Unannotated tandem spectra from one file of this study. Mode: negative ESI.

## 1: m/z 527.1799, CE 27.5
|m/z|Relative intensity|
|-----|-----|
|71.0125|65|
|73.0282|20|
|78.9846|66|
|79.9561|115|
|80.9639|655|
|85.0283|43|
|87.0074|35|
|94.9796|167|
|97.0282|18|
|101.0233|25|
|106.9795|33|
|122.9746|32|
|125.0236|32|
|134.9748|47|
|136.9903|19|
|148.9904|57|
|152.9852|52|
|164.9852|114|
|206.9960|32|
|209.1178|27|
|225.0068|183|
|299.0446|32|
|527.1799|999|

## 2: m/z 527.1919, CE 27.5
|m/z|Relative intensity|
|-----|-----|
|59.0125|46|
|67.0176|48|
|71.0124|42|
|85.0282|146|
|87.0075|89|
|93.0333|350|
|101.0231|20|
|111.0440|58|
|127.0389|41|
|173.0446|220|
|191.0553|999|
|192.0590|32|
|251.1069|31|
|257.0816|31|
|265.0871|20|
|281.1539|23|
|309.1489|35|
|324.1006|35|
|353.1390|431|
|354.1421|34|
|430.1273|36|
|527.1918|227|

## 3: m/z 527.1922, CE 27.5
|m/z|Relative intensity|
|-----|-----|
|59.0124|61|
|60.9917|20|
|67.0175|48|
|71.0125|54|
|85.0282|124|
|87.0074|85|
|89.0233|22|
|93.0333|314|
|101.0230|32|
|111.0439|54|
|127.0391|28|
|173.0447|231|
|191.0553|999|
|251.1076|28|
|257.0816|31|
|280.1101|25|
|309.1489|49|
|324.1006|22|
|353.1392|439|
|354.1434|36|
|430.1253|43|
|467.2477|51|
|527.1915|214|

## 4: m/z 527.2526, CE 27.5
|m/z|Relative intensity|
|-----|-----|
|59.0124|23|
|63.9610|14|
|71.0125|79|
|73.0282|17|
|78.9176|76|
|78.9578|24|
|78.9845|61|
|79.9560|84|
|80.9156|82|
|80.9639|615|
|85.0282|30|
|87.0076|26|
|94.9796|151|
|97.0283|20|
|101.0234|25|
|106.9796|30|
|122.9746|29|
|124.9667|212|
|125.0235|32|
|134.9746|48|
|136.9904|14|
|148.9903|67|
|152.9854|58|
|164.9853|129|
|165.9934|114|
|206.9967|26|
|225.0069|150|
|227.2007|31|
|299.0442|32|
|527.2524|999|

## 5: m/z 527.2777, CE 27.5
|m/z|Relative intensity|
|-----|-----|
|59.0127|23|
|83.0490|27|
|137.0961|143|
|139.1119|31|
|155.1068|818|
|156.1099|33|
|181.0854|40|
|199.0969|999|
|200.1001|24|
|235.0737|72|
|240.1368|28|
|247.2075|26|
|255.2330|41|
|291.1962|188|
|309.2068|959|
|310.2096|61|
|319.2296|20|
|473.2893|22|
|491.3015|305|
|492.3042|33|
|527.2778|69|

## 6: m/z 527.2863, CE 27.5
|m/z|Relative intensity|
|-----|-----|
|59.0125|104|
|71.0124|95|
|71.0487|44|
|83.0490|75|
|85.0281|38|
|87.0074|44|
|93.0332|62|
|96.9587|31|
|97.0281|52|
|97.0646|49|
|99.0076|203|
|101.0233|35|
|109.0647|35|
|123.0802|35|
|125.0959|111|
|135.0440|36|
|163.1120|258|
|171.1021|122|
|173.0442|34|
|181.1225|456|
|191.0553|155|
|199.1335|141|
|201.1115|85|
|207.1019|387|
|209.1176|999|
|215.0699|36|
|225.1125|788|
|226.1155|41|
|227.1283|185|
|243.1234|500|
|251.1278|42|
|291.1957|34|
|299.1505|91|
|317.1603|398|
|509.2755|64|
|527.2850|495|

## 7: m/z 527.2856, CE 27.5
|m/z|Relative intensity|
|-----|-----|
|59.0125|102|
|71.0126|86|
|71.0488|25|
|83.0489|36|
|85.0281|31|
|87.0074|29|
|89.0230|38|
|93.0331|50|
|97.0645|24|
|99.0074|142|
|101.0230|59|
|109.0645|33|
|113.0230|27|
|125.0960|62|
|163.1117|69|
|165.1276|135|
|171.1017|37|
|173.0441|37|
|181.1225|84|
|191.0549|104|
|199.1331|45|
|201.1124|72|
|207.1018|175|
|209.1176|327|
|210.1210|23|
|225.1126|344|
|227.1283|84|
|243.1227|142|
|247.2061|84|
|253.0923|169|
|273.1850|37|
|291.1963|999|
|292.1997|72|
|299.1497|41|
|317.1603|97|
|527.2849|229|

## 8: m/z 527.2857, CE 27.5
|m/z|Relative intensity|
|-----|-----|
|55.0175|15|
|57.0333|37|
|59.0125|159|
|71.0125|248|
|72.9917|58|
|73.0282|15|
|75.0074|193|
|85.0282|267|
|87.0074|90|
|89.0232|50|
|95.0126|72|
|99.0074|105|
|103.0025|34|
|113.0233|390|
|115.0022|19|
|117.0180|32|
|129.0182|19|
|175.0239|58|
|205.0718|38|
|223.0807|16|
|231.0514|19|
|249.0615|93|
|267.0716|95|
|277.2170|643|
|278.2202|45|
|509.2760|21|
|527.2857|999|

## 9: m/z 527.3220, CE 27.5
|m/z|Relative intensity|
|-----|-----|
|59.0125|999|
|71.0125|72|
|73.0282|21|
|85.0281|29|
|93.0333|42|
|101.0231|36|
|113.0234|24|
|161.0446|60|
|171.1022|23|
|173.0449|31|
|191.0555|28|
|209.1174|40|
|467.3004|61|

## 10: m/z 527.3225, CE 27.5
|m/z|Relative intensity|
|-----|-----|
|59.0125|398|
|71.0125|208|
|73.0282|251|
|83.0126|31|
|85.0282|58|
|87.0074|37|
|93.0331|29|
|99.0074|26|
|101.0232|164|
|113.0231|27|
|161.0446|309|
|171.1019|59|
|191.0556|72|
|197.1177|21|
|201.1122|25|
|207.1018|33|
|209.1178|129|
|217.1076|24|
|225.1121|71|
|227.1281|29|
|251.1289|24|
|291.1964|20|
|327.2171|61|
|467.3010|999|
|468.3037|104|

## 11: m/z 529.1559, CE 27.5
|m/z|Relative intensity|
|-----|-----|
|59.0125|230|
|69.0332|168|
|70.0543|34|
|71.0125|157|
|72.9918|23|
|73.0281|20|
|80.9637|22|
|83.0489|33|
|85.0282|40|
|87.0076|18|
|89.0232|122|
|93.0333|500|
|97.0283|732|
|99.0075|35|
|101.0231|74|
|111.0442|97|
|113.0230|36|
|119.0337|39|
|121.0285|21|
|123.0441|63|
|137.0234|288|
|141.0184|77|
|149.0600|61|
|155.0340|311|
|173.0452|49|
|191.0554|75|
|193.0497|60|
|253.0476|20|
|253.0717|147|
|297.0608|73|
|305.1048|23|
|323.1129|88|
|349.0923|28|
|373.1133|57|
|485.1677|27|
|529.1559|999|

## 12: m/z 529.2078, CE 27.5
|m/z|Relative intensity|
|-----|-----|
|59.0125|42|
|60.9918|38|
|67.0176|149|
|69.0332|52|
|71.0125|65|
|78.9577|33|
|81.0331|29|
|83.0490|26|
|87.0075|202|
|93.0333|999|
|94.0368|23|
|111.0440|127|
|113.0232|24|
|134.0363|100|
|135.0444|79|
|151.1118|30|
|155.0339|44|
|169.1226|61|
|173.0446|682|
|177.1278|26|
|191.0553|65|
|209.1179|56|
|213.1122|28|
|293.2122|29|
|355.1549|33|
|447.1355|47|
|497.2766|34|
|529.2074|369|

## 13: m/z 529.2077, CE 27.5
|m/z|Relative intensity|
|-----|-----|
|59.0125|999|
|60.9917|65|
|67.0176|125|
|69.0332|42|
|71.0125|110|
|81.0331|25|
|85.0280|25|
|87.0075|183|
|93.0333|931|
|94.0367|29|
|99.0075|36|
|101.0231|32|
|111.0439|141|
|113.0228|34|
|129.0181|31|
|134.0360|123|
|135.0443|114|
|155.0335|39|
|161.0445|29|
|173.0446|659|
|174.0485|20|
|177.1269|29|
|178.0263|31|
|183.1016|24|
|191.0555|125|
|195.1370|24|
|209.1185|32|
|253.0925|102|
|275.2006|30|
|293.2121|414|
|355.1545|44|
|529.2084|309|

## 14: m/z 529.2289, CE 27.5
|m/z|Relative intensity|
|-----|-----|
|59.0126|61|
|71.0126|48|
|80.9640|20|
|83.0124|22|
|87.0076|20|
|89.0230|55|
|99.0076|31|
|101.0232|24|
|111.0076|29|
|113.0230|32|
|113.9947|75|
|115.0026|27|
|119.0338|24|
|156.0054|83|
|174.0161|999|
|175.0214|26|
|191.0554|36|
|469.2077|27|

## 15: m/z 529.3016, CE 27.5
|m/z|Relative intensity|
|-----|-----|
|57.0331|36|
|59.0125|177|
|71.0125|249|
|72.9918|63|
|73.0282|18|
|75.0075|208|
|83.0126|21|
|85.0282|269|
|87.0076|84|
|89.0230|57|
|95.0126|58|
|99.0075|132|
|103.0025|32|
|113.0233|372|
|115.0024|18|
|117.0184|25|
|129.0182|27|
|175.0235|51|
|191.0555|31|
|205.0709|32|
|223.0820|18|
|249.0614|122|
|267.0721|95|
|279.2328|864|
|280.2364|66|
|511.2907|34|
|529.3017|999|

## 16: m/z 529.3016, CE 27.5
|m/z|Relative intensity|
|-----|-----|
|57.0331|39|
|59.0125|890|
|67.0176|55|
|71.0125|75|
|73.0281|32|
|83.0489|66|
|85.0281|44|
|87.0074|85|
|89.0231|51|
|93.0333|315|
|95.0488|32|
|97.0646|88|
|101.0231|45|
|111.0437|41|
|125.0962|28|
|134.0360|47|
|135.0442|129|
|151.1118|438|
|163.0606|32|
|163.1116|56|
|165.1269|33|
|169.1224|999|
|170.1254|38|
|173.0445|246|
|179.0340|41|
|191.0555|119|
|195.1019|93|
|205.0710|38|
|209.1176|875|
|210.1203|49|
|213.1125|320|
|227.1281|168|
|269.1388|33|
|287.1499|288|
|497.2751|570|
|498.2763|56|

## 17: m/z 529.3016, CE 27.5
|m/z|Relative intensity|
|-----|-----|
|59.0125|174|
|71.0125|74|
|85.0282|32|
|89.0231|70|
|93.0335|33|
|101.0232|71|
|113.0235|37|
|119.0337|24|
|135.0443|26|
|161.0445|38|
|191.0554|148|
|195.1383|87|
|223.1335|67|
|253.0926|308|
|275.2019|64|
|293.2121|999|
|294.2159|70|
|307.1923|25|

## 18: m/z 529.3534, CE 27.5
|m/z|Relative intensity|
|-----|-----|
|59.0125|999|
|67.0176|29|
|87.0075|42|
|93.0333|193|
|111.0438|28|
|134.0364|21|
|135.0442|44|
|151.1118|64|
|169.1225|134|
|173.0446|104|
|191.0551|29|
|209.1176|109|
|213.1126|32|
|227.1286|22|
|287.1500|34|
|497.2754|71|

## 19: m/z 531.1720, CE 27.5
|m/z|Relative intensity|
|-----|-----|
|59.0125|138|
|67.0175|28|
|71.0125|62|
|72.9918|36|
|85.0282|140|
|87.0075|66|
|89.0232|36|
|93.0333|203|
|101.0232|31|
|109.0281|30|
|111.0439|35|
|113.0233|22|
|121.0285|44|
|127.0390|32|
|137.0234|40|
|147.0080|22|
|149.0235|29|
|165.0184|23|
|173.0446|137|
|191.0553|999|
|192.0587|34|
|339.0858|21|
|449.1448|24|
|471.1690|26|
|481.1707|25|

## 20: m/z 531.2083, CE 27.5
|m/z|Relative intensity|
|-----|-----|
|57.0332|22|
|59.0125|999|
|69.0332|32|
|71.0125|310|
|73.0282|96|
|81.0334|27|
|83.0124|33|
|85.0282|127|
|87.0074|30|
|87.0439|57|
|89.0231|104|
|89.0595|190|
|93.0332|71|
|96.9587|57|
|99.0076|24|
|101.0232|161|
|111.0076|113|
|113.0232|85|
|113.0597|45|
|119.0337|35|
|121.0284|154|
|122.0235|39|
|125.0230|22|
|143.0344|48|
|161.0446|99|
|173.0446|82|
|191.0554|222|
|233.1031|31|
|237.0762|284|
|251.1131|316|
|291.0879|26|
|381.0699|21|
|381.1186|361|
|382.1215|22|
|399.1302|40|

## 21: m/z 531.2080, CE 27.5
|m/z|Relative intensity|
|-----|-----|
|59.0125|999|
|71.0125|218|
|73.0283|30|
|83.0125|21|
|85.0282|59|
|89.0232|54|
|89.0596|38|
|101.0233|82|
|113.0233|58|
|121.0284|49|
|161.0450|55|
|191.0546|47|
|233.1024|20|
|237.0761|58|
|251.1132|236|
|291.0871|27|
|381.1188|299|
|399.1301|25|

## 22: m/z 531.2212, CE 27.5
|m/z|Relative intensity|
|-----|-----|
|57.0177|97|
|59.0125|565|
|61.9869|142|
|69.0331|146|
|71.0124|521|
|72.9918|186|
|73.0281|149|
|74.9413|78|
|85.0281|165|
|87.0076|173|
|89.0230|363|
|93.0333|342|
|96.9588|899|
|99.0073|107|
|101.0231|291|
|113.0231|168|
|115.0020|85|
|118.9795|85|
|119.0336|179|
|133.0287|392|
|135.0442|279|
|143.0335|171|
|155.0338|82|
|161.0229|129|
|173.0443|312|
|174.0170|93|
|177.0175|188|
|191.0556|999|
|209.1176|834|
|227.1280|199|
|253.0476|79|
|253.0926|112|
|284.2581|85|
|445.2070|79|
|452.1099|81|
|531.2182|274|

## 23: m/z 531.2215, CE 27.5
|m/z|Relative intensity|
|-----|-----|
|59.0125|970|
|69.0330|48|
|71.0125|468|
|72.9917|110|
|73.0281|246|
|75.0073|101|
|83.0123|107|
|85.0282|303|
|87.0074|170|
|89.0232|405|
|93.0331|210|
|96.9589|232|
|99.0552|53|
|101.0230|516|
|103.0390|109|
|111.0438|66|
|113.0230|170|
|115.0023|66|
|119.0335|98|
|131.0342|93|
|143.0342|83|
|161.0452|59|
|163.0599|329|
|173.0447|152|
|179.0551|117|
|191.0553|999|
|192.0596|67|
|205.0712|96|
|205.1223|81|
|209.1175|413|
|223.1484|49|
|225.0513|66|
|227.1285|53|
|253.0459|219|
|253.0914|101|
|376.0205|52|

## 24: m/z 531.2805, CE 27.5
|m/z|Relative intensity|
|-----|-----|
|55.0175|56|
|57.0333|60|
|58.0046|34|
|59.0125|861|
|69.0332|30|
|71.0125|999|
|72.9917|66|
|73.0281|217|
|83.0125|121|
|85.0282|334|
|87.0075|85|
|89.0231|802|
|93.0335|36|
|95.0126|43|
|97.0284|46|
|99.0074|72|
|101.0232|665|
|111.0076|82|
|113.0232|285|
|119.0337|101|
|125.0232|69|
|131.0339|389|
|143.0339|42|
|149.0445|471|
|159.0287|25|
|161.0446|140|
|173.0445|34|
|191.0552|206|
|233.0660|59|
|293.0880|27|
|381.2286|20|
|399.2386|642|
|400.2424|33|
|531.2803|661|

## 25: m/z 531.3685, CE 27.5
|m/z|Relative intensity|
|-----|-----|
|59.0125|999|
|471.3502|24|

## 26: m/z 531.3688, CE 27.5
|m/z|Relative intensity|
|-----|-----|
|59.0125|999|

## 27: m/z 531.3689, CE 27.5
|m/z|Relative intensity|
|-----|-----|
|59.0125|999|
|453.3371|90|

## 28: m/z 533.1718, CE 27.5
|m/z|Relative intensity|
|-----|-----|
|85.0282|85|
|87.0077|20|
|93.0333|28|
|191.0553|999|
|192.0587|30|

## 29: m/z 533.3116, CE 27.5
|m/z|Relative intensity|
|-----|-----|
|57.0332|24|
|59.0125|139|
|69.0333|138|
|70.9286|26|
|71.0126|21|
|71.0490|51|
|78.9577|249|
|97.0646|34|
|123.0804|36|
|125.0962|67|
|151.1120|98|
|152.9948|440|
|153.1273|25|
|161.0963|195|
|179.1068|560|
|197.1175|708|
|198.1210|24|
|223.0966|60|
|241.1076|999|
|242.1107|45|
|291.1965|88|
|309.2068|249|
|515.3004|30|
|533.3113|391|

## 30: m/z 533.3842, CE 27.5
|m/z|Relative intensity|
|-----|-----|
|59.0125|999|

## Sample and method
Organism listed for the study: Hydrangea macrophylla
Acquired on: Q Exactive
Project: Reference metabolome of Hydrangea macrophylla, several tissues, redundant spectra removed
